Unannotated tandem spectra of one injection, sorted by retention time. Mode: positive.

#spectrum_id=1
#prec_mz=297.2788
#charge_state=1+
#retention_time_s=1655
54.9520:21; 56.9130:21; 67.0220:4; 68.9961:14;
71.0180:9; 73.0180:25; 74.9770:6; 81.0181:17;
83.0931:9; 91.0130:22; 91.9441:7; 93.0521:10;
95.1171:6; 96.9800:11; 109.0701:6; 111.0780:6;
121.1230:6; 133.0670:9; 135.0361:4; 139.0731:4;
225.0820:35; 226.0901:19; 227.0460:100; 227.9330:4;
228.9070:17; 279.1120:4; 280.9720:10; 283.0650:18
END

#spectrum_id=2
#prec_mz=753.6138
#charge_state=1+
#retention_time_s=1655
184.0710:100; 185.0701:29; 186.0531:13; 570.6141:9
END

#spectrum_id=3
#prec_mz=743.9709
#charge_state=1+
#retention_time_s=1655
71.0070:11; 85.0970:6; 86.0200:14; 124.9380:2;
146.9830:18; 184.1301:100; 185.0660:8; 384.7800:4;
412.9550:5; 426.8450:3; 427.7160:11; 454.8570:9;
469.3751:3; 469.8330:5; 483.7681:3; 496.8781:14;
511.6750:9; 511.9961:11; 525.8680:5; 537.5350:5;
538.7200:59; 560.6160:14; 578.9870:5; 603.6310:14;
620.8621:21; 683.5010:4; 684.5770:84; 701.9040:2
END

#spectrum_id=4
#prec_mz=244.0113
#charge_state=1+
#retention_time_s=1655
54.9460:87; 72.9940:26; 83.0910:100; 84.9350:4;
103.0150:2; 107.0541:3; 111.9521:6; 114.0531:3;
130.0901:6; 132.0341:3; 141.0280:3; 157.9410:4;
160.0220:18; 162.2061:2; 169.9341:3; 185.9801:3;
187.9870:4; 216.0120:12
END

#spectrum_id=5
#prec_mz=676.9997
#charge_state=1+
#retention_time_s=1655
184.2071:12; 355.9480:10; 357.0211:9; 357.7141:28;
385.8141:56; 399.7490:13; 400.9910:21; 401.9210:16;
426.9760:9; 427.8841:80; 428.5201:13; 441.4731:11;
443.0210:12; 468.6580:13; 469.8250:81; 470.4111:12;
485.1410:21; 510.9800:12; 511.9500:99; 526.6810:12;
527.0190:24; 527.3550:11; 533.3030:11; 553.0970:18;
553.9330:100; 566.4070:12; 576.8821:9; 586.0081:18
END

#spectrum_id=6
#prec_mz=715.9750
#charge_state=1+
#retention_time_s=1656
184.0760:14; 356.7430:38; 371.7660:9; 384.7661:74;
399.0031:15; 399.8380:25; 400.7000:14; 425.7130:10;
426.8320:90; 441.9041:17; 468.7960:63; 483.6850:22;
484.0691:21; 495.0200:8; 496.0251:11; 509.9010:10;
510.9130:100; 511.4360:15; 514.8400:34; 521.6221:8;
536.8580:12; 542.9130:43; 549.8180:9; 564.0110:16;
564.8940:23; 578.9291:61; 591.8990:14; 605.9600:37
END

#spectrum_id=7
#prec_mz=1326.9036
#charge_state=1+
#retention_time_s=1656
227.0430:3; 346.1770:8; 402.9000:9; 487.4150:7;
496.3651:15; 503.9360:10; 525.2890:4; 525.5980:9;
551.3280:50; 552.1321:31; 552.6080:6; 607.4280:100;
607.9510:20; 608.5690:36; 608.9320:14; 611.7750:8;
659.8961:6; 662.8710:14; 663.4110:53; 664.4670:30;
721.5930:6; 723.2890:5; 833.7730:4; 847.6580:3
END

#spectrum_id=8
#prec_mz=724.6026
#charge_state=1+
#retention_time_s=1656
68.9240:3; 81.0660:5; 86.1021:6; 95.1121:6;
97.0871:3; 119.0480:3; 121.0911:4; 129.0370:3;
133.1481:3; 146.9990:8; 184.0121:100; 185.0410:61;
186.0710:64; 187.0860:19; 188.0710:4; 203.0811:8;
266.2961:5; 269.3121:4; 279.2520:4; 361.3030:37;
361.8240:3; 364.3280:19; 578.5810:6; 600.5521:14;
607.3821:4; 663.4960:3; 665.3940:5; 724.6091:21
END

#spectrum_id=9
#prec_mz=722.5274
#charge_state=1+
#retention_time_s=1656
86.1230:4; 184.1030:100; 185.0080:32; 186.0020:14
END

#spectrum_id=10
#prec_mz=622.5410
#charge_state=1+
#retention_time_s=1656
67.0371:5; 69.0430:6; 81.0990:14; 85.1100:4;
95.0970:14; 97.0071:11; 104.1311:3; 133.0001:5;
137.1630:6; 151.0570:5; 163.0840:4; 184.0820:16;
251.2381:5; 263.0591:10; 325.0041:11; 325.3571:95;
325.7691:5; 337.2751:77; 339.1561:4; 430.0970:3;
443.7811:3; 456.6800:5; 461.3040:3; 471.9071:3;
499.1831:4; 510.3011:9; 587.5850:100; 588.2460:4
END

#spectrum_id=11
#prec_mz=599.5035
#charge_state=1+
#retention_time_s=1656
67.0210:41; 68.9931:18; 71.0370:19; 78.9760:18;
81.0631:61; 82.9811:26; 91.0170:21; 93.0611:26;
95.0620:65; 97.0611:18; 105.1051:18; 107.0430:32;
119.0940:18; 121.0731:37; 123.1160:26; 133.1370:19;
135.1691:24; 149.1251:15; 151.1891:15; 162.9510:13;
175.1300:13; 203.1491:19; 263.2060:13; 269.1601:16;
311.1581:25; 313.3550:100; 487.4151:18; 543.4031:13
END

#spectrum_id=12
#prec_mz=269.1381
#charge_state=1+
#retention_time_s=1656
42.9521:5; 54.9380:32; 56.9471:35; 58.0321:8;
69.0661:6; 71.0090:19; 81.0340:7; 82.9711:10;
85.0380:7; 87.9590:9; 99.0730:100; 99.9771:69;
106.9801:5; 109.1310:6; 158.0771:21; 163.1500:4;
168.0610:5; 170.0851:4; 185.9861:4; 196.2090:5;
200.1681:15; 209.2400:4; 212.1450:4; 213.9800:4;
225.2771:4; 227.9580:16; 233.9840:7; 235.1420:4
END

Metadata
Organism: Homo sapiens
MS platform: Orbitrap Eclipse
Preparation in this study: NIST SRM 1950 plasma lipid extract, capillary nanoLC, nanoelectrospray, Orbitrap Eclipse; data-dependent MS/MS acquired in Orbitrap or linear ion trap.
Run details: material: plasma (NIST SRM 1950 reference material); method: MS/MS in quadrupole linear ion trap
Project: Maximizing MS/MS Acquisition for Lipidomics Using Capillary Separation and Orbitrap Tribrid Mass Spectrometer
